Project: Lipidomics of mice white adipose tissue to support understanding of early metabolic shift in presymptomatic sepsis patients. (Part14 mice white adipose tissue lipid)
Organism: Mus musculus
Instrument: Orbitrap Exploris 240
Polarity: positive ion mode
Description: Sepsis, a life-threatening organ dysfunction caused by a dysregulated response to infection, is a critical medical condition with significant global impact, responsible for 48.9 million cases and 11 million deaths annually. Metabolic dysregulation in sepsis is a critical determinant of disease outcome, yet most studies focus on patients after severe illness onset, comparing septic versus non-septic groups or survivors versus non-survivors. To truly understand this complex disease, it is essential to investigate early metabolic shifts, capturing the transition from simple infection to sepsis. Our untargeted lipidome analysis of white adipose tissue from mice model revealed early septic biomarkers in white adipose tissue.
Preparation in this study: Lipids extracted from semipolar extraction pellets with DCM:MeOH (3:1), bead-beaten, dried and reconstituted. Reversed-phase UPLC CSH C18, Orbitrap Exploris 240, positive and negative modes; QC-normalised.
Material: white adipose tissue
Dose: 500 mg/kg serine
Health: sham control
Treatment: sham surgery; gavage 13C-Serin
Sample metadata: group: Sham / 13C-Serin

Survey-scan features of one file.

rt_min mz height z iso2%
10.38 929.249 6.2e5 - -
10.39 890.282 1.5e6 1 72
10.39 1161.233 1.1e6 1 69
10.39 839.173 8.5e5 - -
10.39 841.172 8.1e5 - -
10.39 801.162 4.6e5 - -
10.40 855.149 3.3e6 1 69
10.40 744.260 1.2e6 1 56
10.40 508.581 7.1e5 - -
10.40 849.236 4.4e5 - -
10.40 669.621 3.4e5 - -
10.41 1107.170 1.1e6 1 36
10.41 747.628 4.7e5 - -
10.42 893.283 6.0e5 - -
10.43 860.236 1.3e6 1 -
10.43 1014.305 1.2e6 - -
10.43 668.619 1.1e6 - -
10.43 445.120 9.0e5 - -
10.43 468.389 6.0e5 - -
10.44 285.010 1.5e6 - -
10.44 928.250 1.2e6 - -
10.44 1277.934 9.2e5 - -
10.44 608.557 6.9e5 - -
10.44 223.064 5.7e5 - -
10.46 1019.218 4.0e6 - -
10.46 963.250 2.9e6 - -
10.46 965.247 2.8e6 1 -
10.46 1023.215 1.8e6 1 -
10.46 1012.303 1.5e6 - -
10.46 684.556 1.3e6 1 -
10.46 356.070 1.1e6 - -
10.46 705.486 7.5e5 - -
10.46 300.062 7.2e5 - -
10.46 766.539 5.2e5 - -
10.46 749.588 5.2e5 - -
10.47 1020.219 4.3e6 1 65
10.47 371.101 1.0e6 1 -
10.47 711.521 7.8e5 - -
10.47 357.067 5.9e5 - -
10.48 999.180 4.0e6 1 50
10.48 203.086 2.3e6 - -
10.48 790.536 1.8e6 1 -
10.48 771.563 1.1e6 - -
10.48 225.043 9.9e5 - -
10.48 249.826 8.0e5 - -
10.48 250.076 7.3e5 - -
10.48 250.068 6.9e5 - -
10.48 249.568 6.3e5 - -
10.48 227.022 5.5e5 - -
10.48 1292.905 5.2e5 - -
10.48 250.318 3.9e5 - -
10.49 1039.316 2.9e6 - -
10.49 964.252 2.4e6 - -
10.49 706.496 2.2e6 - -
10.49 268.978 2.2e6 - -
10.49 1013.306 1.6e6 - -
10.49 249.576 9.6e5 - -
10.49 702.214 8.8e5 - -
10.49 1015.304 7.1e5 - -
10.49 227.452 6.9e5 - -
10.49 281.051 5.7e5 - -
10.49 708.553 5.6e5 - -
10.49 248.059 5.5e5 - -
10.49 250.325 5.1e5 - -
10.49 382.044 4.2e5 - -
10.50 359.028 2.7e6 1 21
10.50 1000.463 1.3e6 - -
10.50 721.507 1.2e6 - -
10.50 694.496 1.1e6 1 -
10.50 748.585 1.1e6 - -
10.50 1024.304 7.8e5 - -
10.50 227.449 7.7e5 - -
10.51 1342.928 3.6e6 1 60
10.51 355.070 3.3e6 - -
10.51 299.062 2.8e6 - -
10.51 1275.927 2.5e6 1 -
10.51 1025.299 1.9e6 - -
10.51 1060.348 1.6e6 - -
10.51 998.465 1.6e6 - -
10.51 1402.001 1.5e6 - -
10.51 1002.423 1.1e6 - -
10.51 778.589 1.1e6 - -
10.51 429.089 1.0e6 - -
10.51 983.266 8.8e5 - -
10.52 707.497 1.7e6 - -
10.52 965.255 1.6e6 - -
10.52 703.413 1.1e6 - -
10.52 308.026 9.0e5 - -
10.52 1363.856 7.7e5 - -
10.52 415.037 7.3e5 - -
10.53 1370.958 1.7e6 1 44
10.53 1347.883 1.3e6 1 60
10.55 1384.972 8.2e5 1 -
10.56 702.413 2.7e6 - -
10.56 1049.200 7.2e5 - -
10.56 1364.860 5.8e5 - -
10.56 796.622 5.5e5 - -
10.56 610.625 4.4e5 - -
10.56 848.510 4.4e5 - -
10.57 794.569 2.2e6 1 -
10.57 925.271 7.0e5 - -
10.57 1100.354 4.0e5 - -
10.59 537.535 4.9e5 1 -
10.66 540.535 9.4e5 1 -
10.67 1014.261 7.3e5 1 -
10.72 1012.262 8.2e5 1 -
10.76 1040.310 7.4e5 1 91
10.78 650.572 3.6e5 1 -
10.79 613.481 1.8e6 1 -
10.79 629.454 8.7e5 - -
10.80 279.232 7.7e5 - -
10.80 707.483 3.8e5 - -
10.83 1229.986 6.8e5 1 -
10.83 824.616 6.0e5 1 -
10.83 591.498 4.0e5 - -
10.83 630.457 3.8e5 - -
10.84 769.455 5.9e5 1 -
10.84 911.219 5.4e5 - -
10.84 679.550 4.9e5 - -
10.84 601.511 4.8e5 - -
10.84 810.601 4.4e5 - -
10.84 659.477 4.2e5 - -
10.84 615.486 3.3e5 - -
10.84 790.613 3.2e5 - -
10.85 660.556 3.1e6 1 -
10.85 1361.061 9.6e5 1 -
10.85 838.630 3.9e5 - -
10.85 865.249 3.8e5 - -
10.86 690.603 4.4e6 - -
10.86 720.590 4.3e6 1 14
10.86 692.609 5.5e5 - -
10.86 683.503 4.4e5 - -
10.87 202.078 4.5e6 1 -
10.87 599.503 4.3e6 1 -
10.87 658.474 1.7e6 - -
10.87 701.466 1.5e6 1 -
10.87 678.549 1.1e6 - -
10.87 203.086 9.5e5 - -
10.87 817.192 6.9e5 1 74
10.87 817.643 6.0e5 - -
10.87 760.585 4.1e5 - -
10.87 913.215 3.4e5 - -
10.87 1231.995 3.3e5 - -
10.88 774.601 3.4e6 1 14
10.88 1488.101 1.6e6 1 44
10.88 338.277 1.2e6 - -
10.88 836.615 1.0e6 1 -
10.88 771.639 7.4e5 1 -
10.88 675.567 6.3e5 - -
10.88 815.626 5.1e5 - -
10.88 1363.069 4.1e5 - -
10.88 371.240 4.1e5 - -
10.89 691.607 2.3e6 - -
10.89 766.536 1.9e6 1 -
10.89 648.555 1.3e6 1 19
10.89 862.253 1.0e6 1 60
10.89 910.218 7.6e5 - -
10.89 706.578 4.8e5 1 -
10.89 1050.200 4.2e5 - -
10.89 795.610 4.2e5 1 -
10.89 1160.232 4.0e5 1 -
10.89 876.265 3.8e5 1 -
10.90 1105.172 9.4e5 1 54
10.90 1104.172 7.3e5 - -
10.90 912.216 6.5e5 - -
10.90 596.526 4.4e5 1 -
10.90 716.434 4.1e5 - -
10.90 788.517 3.7e5 - -
10.90 236.168 3.5e5 - -
10.91 752.559 4.1e6 1 13
10.91 828.506 5.0e5 - -
10.92 794.608 8.3e5 - -
10.92 834.601 3.7e5 - -
10.94 850.488 3.5e5 1 -
10.95 1048.201 1.7e6 1 -
10.95 1162.231 4.7e5 - -
10.96 1100.266 1.6e6 1 96
10.97 770.569 1.5e6 - -
10.97 878.245 1.1e6 1 -
10.97 1072.234 1.1e6 - -
10.97 1076.231 3.7e5 - -
10.97 1105.262 3.3e5 - -
11.01 771.572 6.9e5 - -
11.08 670.188 2.3e6 1 50
11.09 774.253 1.6e6 1 57
11.09 1074.234 1.0e6 - -
11.10 968.206 1.4e6 - -
11.10 970.205 1.2e6 - -
11.10 972.203 4.2e5 1 16
11.13 969.206 1.2e6 - -
11.13 971.204 7.3e5 - -
11.13 1088.250 4.1e5 1 -
11.14 1073.235 1.2e6 - -
11.14 1103.266 1.0e6 1 -
11.14 1075.232 6.4e5 - -
11.16 746.606 1.7e6 1 13
11.16 379.014 4.5e5 - -
11.17 1086.249 4.0e5 1 -
11.19 800.617 4.4e6 1 14
11.20 824.617 9.9e5 1 16
11.30 850.251 4.3e5 - -
11.30 852.250 3.3e5 1 24
11.31 851.252 3.8e5 - -
11.38 710.572 3.5e5 1 -
11.39 817.193 9.5e5 1 64
11.40 855.150 1.1e6 1 81
11.40 876.267 3.8e5 1 81
11.41 862.251 1.5e6 1 72
11.41 684.557 6.1e5 1 -
11.41 617.454 4.3e5 1 -
11.42 712.289 2.9e6 1 42
11.42 596.525 1.4e6 1 9
11.44 601.480 6.4e5 1 -
11.47 1058.256 4.7e5 - -
11.48 1060.255 4.6e5 1 41
11.51 796.622 9.7e5 1 12
11.51 1059.257 4.8e5 - -
11.53 658.541 1.5e6 1 -
11.53 679.470 5.4e5 - -
11.56 663.496 7.1e5 1 -
11.56 686.573 5.0e5 1 -
11.58 984.237 1.5e6 1 90
11.61 774.253 1.5e6 1 54
11.65 688.588 5.0e5 1 -
11.65 666.516 4.2e5 1 -
11.66 660.556 2.0e6 1 13
11.66 681.485 8.1e5 1 -
11.66 822.598 3.2e5 1 -
11.68 1100.266 1.1e6 1 99
11.68 665.512 9.2e5 - -
11.68 724.526 3.9e5 1 -
11.69 704.550 4.6e5 1 -
11.70 794.570 4.9e5 1 26
11.72 1049.204 5.8e5 - -
11.73 770.569 9.9e5 1 -
11.77 1044.204 3.7e6 1 92
11.77 1072.234 9.7e5 1 96
11.77 712.588 3.6e5 - -
11.79 1048.201 1.2e6 - -
11.79 622.541 9.3e5 1 -
11.81 643.470 3.8e5 1 -
11.82 684.557 8.8e5 1 -
11.82 627.496 5.4e5 1 -
11.82 689.512 4.8e5 1 15
11.87 838.632 1.4e6 1 18
11.87 705.486 4.1e5 1 24
11.88 774.540 5.4e5 1 13
11.89 1134.254 4.2e5 1 -
11.90 1191.316 3.5e5 1 67
11.96 563.465 4.3e5 1 -
11.98 785.653 1.5e6 1 15
11.98 772.621 1.3e6 1 13
11.99 788.269 9.7e5 1 58
11.99 779.578 5.8e5 - -
11.99 781.620 4.0e5 - -
11.99 728.230 3.9e5 3 -
12.03 778.575 1.1e6 - -
12.04 782.570 4.9e5 1 -
12.04 758.570 3.9e5 1 19
12.05 1012.268 2.0e6 1 -
12.05 1015.267 1.2e6 - -
12.05 1040.298 9.1e5 1 89
12.06 1026.282 8.7e5 1 88
12.06 1006.167 6.9e5 1 69
12.06 1005.166 6.6e5 - -
12.09 1016.266 5.8e5 1 21
12.09 1043.298 5.4e5 - -
12.12 908.239 2.7e6 1 75
12.19 1044.203 3.9e6 1 98
12.19 1049.203 6.1e5 1 18
12.20 1072.234 7.0e5 1 93
12.22 1100.266 1.6e6 1 93
12.22 1048.201 1.4e6 - -
12.22 1086.249 3.3e5 - -
12.25 740.265 1.6e6 1 46
12.25 1134.254 9.4e5 1 95
12.26 610.221 1.4e6 1 44
12.26 1137.253 6.1e5 1 31
12.27 1191.317 6.0e5 1 62
12.28 1190.316 4.8e5 - -
12.37 834.260 5.1e5 1 62
12.38 626.572 3.9e5 - -
12.42 612.557 5.5e5 1 -
12.43 589.480 3.2e6 1 8
12.43 584.525 2.6e6 1 8
12.43 605.454 2.0e6 1 14
12.43 1155.971 5.2e5 1 41
12.43 549.488 4.8e5 1 -
12.43 833.651 3.3e5 - -
12.44 728.559 2.9e6 1 12
12.45 1010.325 3.3e5 1 101
12.48 920.329 3.7e6 1 -
12.48 668.263 2.1e6 1 42
12.48 923.329 1.4e6 1 -
12.48 938.284 6.4e5 1 73
12.48 639.496 6.3e5 - -
12.48 900.294 3.4e5 1 -
12.48 655.469 3.3e5 - -
12.49 934.340 1.3e6 1 72
12.49 634.541 7.2e5 1 -
12.50 1101.267 1.2e6 1 68
12.50 815.214 5.8e5 - -
12.51 785.653 3.8e6 1 -
12.51 922.329 2.7e6 - -
12.51 810.598 1.3e6 1 13
12.51 919.309 5.3e5 - -
12.51 299.062 4.7e5 - -
12.51 754.575 4.4e5 - -
12.53 948.361 2.7e6 1 71
12.53 202.078 2.1e6 - -
12.53 933.324 7.5e5 - -
12.53 203.086 5.3e5 - -
12.53 816.215 5.0e5 1 -
12.53 925.326 3.7e5 - -
12.54 355.070 6.0e5 1 26
12.54 1048.200 5.4e5 - -
12.54 915.230 3.7e5 1 -
12.54 359.028 3.4e5 - -
12.55 758.569 1.1e6 1 -
12.55 1072.235 5.3e5 1 -
12.55 894.205 4.1e5 - -
12.56 1100.266 1.3e6 - -
12.56 787.660 5.3e5 - -
12.56 892.388 4.8e5 1 70
12.62 964.301 2.3e6 1 86
12.62 686.572 6.7e5 - -
12.62 691.528 3.6e5 1 -
12.71 665.509 7.4e5 1 -
12.72 661.559 7.6e5 1 -
12.73 1012.268 3.7e6 1 93
12.73 796.585 1.3e6 1 19
12.74 741.195 2.1e6 1 -
12.74 991.185 4.9e5 - -
12.75 1026.283 1.5e6 1 93
12.77 615.496 4.2e6 1 9
12.77 631.470 2.8e6 1 14
12.77 818.279 2.0e6 1 61
12.77 660.556 1.6e6 - -
12.78 743.194 1.2e6 1 21
12.78 681.484 6.8e5 1 20
12.78 593.514 3.5e5 1 -
12.79 638.572 9.3e5 1 13
12.80 652.588 7.4e5 1 -
12.83 549.544 3.3e5 - -
12.84 566.551 1.3e6 1 10
12.85 588.533 4.8e5 1 -
12.87 548.540 7.2e5 - -
12.89 639.640 4.1e5 - -
12.89 668.263 4.0e5 1 31
12.97 1005.166 9.2e5 - -
12.97 989.187 3.7e5 - -
12.99 697.481 4.4e5 1 -
13.00 1012.267 4.2e6 1 91
13.00 1006.167 1.0e6 1 55
13.00 704.582 6.0e5 1 -
13.00 681.511 4.6e5 - -
13.00 732.614 4.0e5 1 -
13.01 991.185 7.6e5 1 37
13.01 990.190 6.6e5 - -
13.02 718.598 3.7e5 1 -
13.03 1072.234 9.0e5 1 87
13.03 877.160 4.4e5 - -
13.03 682.513 3.3e5 - -
13.04 676.551 2.0e6 1 14
13.04 1026.283 1.7e6 1 97
13.05 968.210 1.3e6 1 -
13.05 967.211 1.2e6 - -
13.05 1105.264 7.3e5 1 -
13.05 730.575 6.3e5 1 -
13.05 1086.249 4.9e5 - -
13.05 971.206 4.6e5 1 -
13.05 1011.252 4.0e5 - -
13.06 1100.266 3.4e6 - -
13.06 686.572 1.1e6 1 -
13.06 550.556 6.2e5 1 -
13.06 1203.046 5.7e5 - -
13.06 878.161 4.9e5 - -
13.06 879.160 4.7e5 - -
13.06 1050.202 4.7e5 - -
13.06 1212.015 4.7e5 - -
13.06 1088.250 4.6e5 1 42
13.06 510.524 3.6e5 - -
13.07 908.238 2.6e6 1 77
13.07 785.653 1.8e6 1 -
13.07 1106.172 5.8e5 - -
13.07 488.300 5.4e5 - -
13.07 1160.231 4.6e5 1 67
13.07 787.606 3.8e5 - -
13.08 654.547 1.0e6 1 -
13.08 745.454 8.2e5 1 -
13.08 300.145 6.4e5 - -
13.08 913.237 4.8e5 - -
13.08 1104.172 4.4e5 1 -
13.08 1149.307 3.6e5 1 69
13.09 666.604 2.1e6 1 19
13.09 677.466 2.0e6 1 15
13.09 263.237 1.1e6 1 -
13.09 624.557 6.3e5 1 -
13.09 1223.978 5.2e5 1 -
13.09 924.271 4.9e5 - -
